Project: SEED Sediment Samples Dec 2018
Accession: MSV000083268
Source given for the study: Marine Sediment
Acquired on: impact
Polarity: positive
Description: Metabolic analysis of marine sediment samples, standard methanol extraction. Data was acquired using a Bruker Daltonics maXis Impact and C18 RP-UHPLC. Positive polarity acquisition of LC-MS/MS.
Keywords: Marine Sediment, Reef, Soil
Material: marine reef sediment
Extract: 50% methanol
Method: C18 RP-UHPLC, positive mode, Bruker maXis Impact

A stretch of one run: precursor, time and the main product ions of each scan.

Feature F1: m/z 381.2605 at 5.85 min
121.0637 0.06, 171.0626 0.58, 173.0752 0.05, 381.2615 1.00

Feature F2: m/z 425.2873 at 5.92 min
105.0354 0.06, 137.1308 0.04, 171.0622 0.08, 173.0769 0.04, 215.0897 0.46, 216.0916 0.03, 217.1072 0.11, 258.1863 0.05, 423.2646 0.05, 425.2886 1.00

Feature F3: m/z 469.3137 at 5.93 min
80.9474 0.04, 173.0789 0.10, 215.0894 0.10, 217.1023 0.04, 259.1146 0.40, 260.1189 0.10, 261.1292 0.11, 467.2969 0.13, 469.3140 1.00

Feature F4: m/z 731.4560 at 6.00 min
709.4070 0.05, 728.4313 0.09, 729.4303 0.13, 731.4529 1.00

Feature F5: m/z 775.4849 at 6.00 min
185.1529 0.06, 226.9485 0.05, 323.2530 0.06, 772.4532 0.09, 773.4532 0.07, 775.4856 1.00

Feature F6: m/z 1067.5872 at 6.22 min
95.0841 0.03, 284.1639 0.03, 301.1890 0.05, 302.1764 0.09, 303.1815 0.03, 448.2217 0.10, 449.2210 0.06, 450.2076 0.03, 466.2337 0.09, 584.3458 0.03, 602.3609 0.22, 603.3667 0.08, 748.4122 0.09, 766.4023 0.03, 767.4108 0.04, 902.5643 0.03, 1067.5886 1.00

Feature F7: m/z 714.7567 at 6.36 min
133.0846 0.09, 200.9487 0.07, 307.2631 0.24, 481.2542 0.07, 613.3469 0.06, 670.7225 0.07, 671.0632 0.09, 671.3934 0.10, 671.7220 0.10, 712.7369 0.08, 714.7520 1.00

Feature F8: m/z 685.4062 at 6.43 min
133.0836 0.13, 216.9266 0.08, 218.9237 0.06, 307.2613 0.24, 618.8589 0.05, 641.3732 0.08, 641.7157 0.05, 685.4030 1.00

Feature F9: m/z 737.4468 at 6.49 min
89.0590 0.02, 133.0869 0.04, 177.1124 0.02, 200.9486 0.03, 262.9267 0.01, 307.2630 0.11, 308.2662 0.05, 569.3160 0.03, 581.3165 0.01, 671.4103 0.02, 719.4062 0.01, 734.4302 0.06, 734.9429 0.02, 735.4365 0.02, 737.4476 1.00

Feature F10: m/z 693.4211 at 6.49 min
89.0584 0.03, 131.0691 0.02, 133.0859 0.05, 158.9603 0.01, 200.9528 0.01, 216.9245 0.02, 307.2627 0.13, 308.2713 0.01, 427.1941 0.01, 569.3087 0.02, 581.3198 0.01, 646.0422 0.03, 646.3922 0.02, 646.7173 0.03, 676.0654 0.01, 690.0744 0.08, 690.4083 0.11, 690.7383 0.09, 691.0755 0.03, 691.4127 0.02, 693.4217 1.00

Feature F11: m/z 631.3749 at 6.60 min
81.0682 0.04, 89.0582 0.08, 133.0857 0.04, 137.1321 0.04, 226.9522 0.04, 263.2367 0.04, 307.2632 0.06, 308.2663 0.05, 349.1859 0.05, 587.3533 0.05, 587.6751 0.10, 588.0131 0.05, 627.8804 0.04, 628.3790 0.09, 629.3796 0.06, 631.3734 1.00

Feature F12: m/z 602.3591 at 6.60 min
213.1814 0.13, 307.2622 0.17, 558.3304 0.08, 599.3447 0.07, 602.3535 1.00

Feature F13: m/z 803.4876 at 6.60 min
133.0873 0.04, 145.0847 0.01, 158.9627 0.01, 177.1139 0.02, 200.9487 0.02, 307.2617 0.15, 737.4625 0.06, 737.9436 0.02, 738.4517 0.02, 801.4667 0.02, 803.4860 1.00

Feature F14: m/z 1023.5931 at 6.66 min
226.9486 0.11, 301.1998 0.06, 405.2214 0.06, 448.2268 0.07, 454.3435 0.06, 466.2275 0.05, 558.3733 0.07, 704.4321 0.05, 767.4106 0.06, 1023.5915 1.00

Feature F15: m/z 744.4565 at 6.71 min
89.0601 0.02, 133.0917 0.02, 199.0959 0.01, 200.9452 0.01, 210.1202 0.01, 263.2338 0.01, 307.2622 0.10, 678.4186 0.05, 678.9197 0.04, 679.9220 0.02, 687.4216 0.01, 723.7646 0.02, 742.7443 0.02, 742.9432 0.02, 744.4557 1.00

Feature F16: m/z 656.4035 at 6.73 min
81.0692 0.01, 89.0610 0.01, 109.0993 0.01, 133.0849 0.01, 166.0908 0.01, 177.1117 0.01, 307.2617 0.07, 308.2663 0.01, 343.2175 0.01, 568.8555 0.01, 590.3644 0.05, 590.8669 0.04, 591.3633 0.01, 599.3442 0.01, 653.4053 0.01, 653.8969 0.01, 656.4033 1.00

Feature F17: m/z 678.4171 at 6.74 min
87.0428 0.01, 89.0575 0.01, 109.1007 0.02, 133.0846 0.03, 177.1116 0.02, 188.1011 0.01, 200.9513 0.02, 307.2624 0.07, 308.2672 0.03, 343.2198 0.02, 404.2283 0.02, 524.8268 0.01, 546.3327 0.01, 558.3698 0.01, 612.3821 0.07, 612.8774 0.05, 613.3831 0.02, 676.3984 0.01, 678.4160 1.00

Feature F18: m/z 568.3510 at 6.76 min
81.0677 0.02, 89.0588 0.02, 95.0841 0.01, 133.0829 0.01, 149.1312 0.01, 158.9642 0.01, 161.1285 0.01, 177.1109 0.01, 226.9526 0.02, 245.2252 0.02, 263.2403 0.01, 307.2634 0.10, 308.2658 0.01, 371.1596 0.01, 481.2606 0.01, 502.3091 0.01, 565.3489 0.01, 565.8456 0.01, 566.3395 0.01, 568.3502 1.00

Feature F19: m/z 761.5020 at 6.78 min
647.3955 0.01, 761.5024 1.00

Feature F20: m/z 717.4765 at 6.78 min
603.3694 0.01, 717.4753 1.00

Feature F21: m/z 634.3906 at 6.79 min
89.0605 0.01, 133.0831 0.02, 226.9493 0.01, 307.2621 0.07, 308.2631 0.02, 497.3372 0.01, 568.3498 0.02, 568.8495 0.01, 630.4254 0.05, 631.4295 0.38, 631.8638 0.01, 632.4325 0.09, 634.3887 1.00

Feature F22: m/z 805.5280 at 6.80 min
158.9602 0.01, 200.9489 0.01, 216.9197 0.01, 307.2607 0.01, 308.2642 0.01, 326.8987 0.01, 330.9094 0.01, 802.4427 0.01, 802.4908 0.01, 803.4996 0.02, 805.5282 1.00

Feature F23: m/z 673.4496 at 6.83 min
133.0855 0.01, 227.2010 0.03, 228.1998 0.01, 307.2593 0.01, 670.4053 0.01, 671.3776 0.01, 673.4496 1.00

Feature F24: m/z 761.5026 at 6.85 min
128.9533 0.01, 216.9215 0.01, 226.9506 0.02, 308.2618 0.01, 695.4266 0.01, 695.9208 0.01, 758.7777 0.01, 759.4830 0.01, 761.5033 1.00

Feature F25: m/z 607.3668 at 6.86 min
89.0595 0.01, 133.0838 0.01, 227.2010 0.13, 228.2055 0.02, 307.2660 0.02, 541.3326 0.02, 541.8347 0.01, 604.8630 0.01, 607.3668 1.00

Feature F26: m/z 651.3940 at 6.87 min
133.0866 0.05, 227.2012 0.15, 228.1994 0.03, 307.2635 0.18, 585.3510 0.24, 585.8514 0.14, 586.3588 0.07, 651.3926 1.00

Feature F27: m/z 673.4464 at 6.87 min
200.9534 0.04, 227.2011 0.04, 228.2020 0.03, 519.3087 0.02, 541.3284 0.04, 541.8346 0.03, 585.8488 0.02, 607.3661 0.05, 607.8679 0.08, 673.4491 1.00

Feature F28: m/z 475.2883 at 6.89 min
89.0589 0.01, 133.0853 0.01, 227.2004 0.31, 228.2043 0.05, 229.2060 0.01, 472.2817 0.01, 475.2876 1.00

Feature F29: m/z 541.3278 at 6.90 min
95.0854 0.01, 133.0862 0.01, 200.9499 0.01, 207.0547 0.01, 227.2000 0.17, 228.2047 0.04, 233.0717 0.01, 431.2564 0.01, 431.7644 0.01, 439.2405 0.01, 441.2417 0.01, 453.2698 0.02, 453.7782 0.01, 461.2419 0.01, 475.2868 0.10, 475.7900 0.05, 476.2909 0.02, 483.2698 0.01, 497.3033 0.01, 538.8347 0.01, 539.3105 0.01, 541.3270 1.00

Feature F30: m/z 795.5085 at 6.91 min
227.2004 0.01, 795.5090 1.00

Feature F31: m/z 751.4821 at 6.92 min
227.2005 0.01, 751.4827 1.00

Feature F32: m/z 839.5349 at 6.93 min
227.2010 0.01, 228.2043 0.01, 707.4551 0.01, 839.5344 1.00

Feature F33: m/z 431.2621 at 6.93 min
89.0594 0.06, 95.0841 0.03, 133.0856 0.04, 161.0645 0.07, 174.0719 0.05, 189.0412 0.02, 196.0845 0.06, 207.0534 0.02, 218.0985 0.04, 227.1999 1.00, 228.2047 0.14, 251.0749 0.02, 262.1248 0.02, 321.1208 0.02, 428.2518 0.07, 428.7590 0.07, 429.3149 0.02, 431.2603 0.41

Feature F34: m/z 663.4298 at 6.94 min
463.2523 0.01, 663.4308 1.00

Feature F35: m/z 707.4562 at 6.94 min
707.4565 1.00, 707.8120 0.01

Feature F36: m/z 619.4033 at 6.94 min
419.2263 0.01, 619.4044 1.00

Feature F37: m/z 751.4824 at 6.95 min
227.1999 0.01, 751.4824 1.00

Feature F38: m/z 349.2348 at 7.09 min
80.9491 0.02, 349.2339 1.00

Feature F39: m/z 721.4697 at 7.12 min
190.9222 0.01, 200.9514 0.02, 307.2613 0.04, 349.2344 0.01, 718.4407 0.02, 721.4706 1.00

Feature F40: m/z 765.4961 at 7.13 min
145.0851 0.05, 158.9628 0.07, 307.2684 0.09, 763.4691 0.04, 765.4990 1.00

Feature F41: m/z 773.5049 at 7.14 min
89.0595 0.03, 128.9514 0.04, 133.0857 0.04, 226.9527 0.05, 227.1959 0.05, 304.9024 0.04, 771.4761 0.08, 771.9699 0.05, 773.5063 1.00

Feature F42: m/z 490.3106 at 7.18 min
81.0687 0.04, 158.9632 0.05, 487.3227 0.12, 488.3236 0.16, 490.3120 1.00

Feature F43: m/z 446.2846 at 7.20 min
289.1649 0.07, 443.3047 0.12, 446.2840 1.00

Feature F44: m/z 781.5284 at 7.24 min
200.9515 0.04, 241.2197 0.04, 276.2291 0.69, 277.2323 0.08, 303.2317 0.05, 304.2398 0.05, 307.2671 0.03, 372.9016 0.04, 738.1024 0.05, 738.4328 0.04, 738.7712 0.03, 739.1031 0.03, 781.5286 1.00

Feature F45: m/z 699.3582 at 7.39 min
90.9749 0.02, 128.9504 0.03, 226.9521 0.06, 288.9158 0.02, 654.7109 0.02, 699.3586 1.00

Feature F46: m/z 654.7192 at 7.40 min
200.9523 0.14, 307.2610 0.13, 652.4013 0.09, 654.7178 1.00

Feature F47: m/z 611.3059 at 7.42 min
147.0497 0.01, 200.9512 0.04, 227.2034 0.01, 336.9369 0.01, 611.3071 1.00

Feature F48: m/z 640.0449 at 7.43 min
95.0846 0.03, 128.9524 0.03, 133.0891 0.04, 140.0679 0.03, 227.2023 0.05, 307.2628 0.11, 308.2640 0.05, 310.9288 0.05, 393.2161 0.03, 596.0226 0.03, 596.3499 0.09, 640.0457 1.00

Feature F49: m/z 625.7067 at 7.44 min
269.9355 0.02, 289.9434 0.04, 331.9536 0.04, 349.9677 0.02, 351.9584 0.03, 393.9734 0.06, 394.9746 0.03, 413.9772 0.04, 415.9696 0.04, 455.9900 0.05, 457.9846 0.02, 475.9903 0.06, 476.9966 0.02, 477.9927 0.08, 478.9941 0.02, 540.0078 0.17, 541.0085 0.11, 558.0126 0.04, 559.0183 0.03, 622.0278 0.97, 623.0321 1.00, 624.0344 0.20, 625.7025 0.26

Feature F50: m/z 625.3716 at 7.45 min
393.9684 0.03, 415.9737 0.02, 455.9874 0.02, 475.9933 0.03, 477.9897 0.05, 540.0073 0.10, 541.0095 0.02, 558.0182 0.03, 622.0288 1.00, 623.0319 0.25, 625.3713 0.07

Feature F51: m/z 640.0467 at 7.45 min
89.0588 0.02, 133.0849 0.03, 227.1998 0.02, 305.1494 0.02, 307.2636 0.02, 596.0157 0.15, 596.3497 0.11, 596.6918 0.05, 607.8878 0.02, 638.3843 0.04, 640.0453 1.00
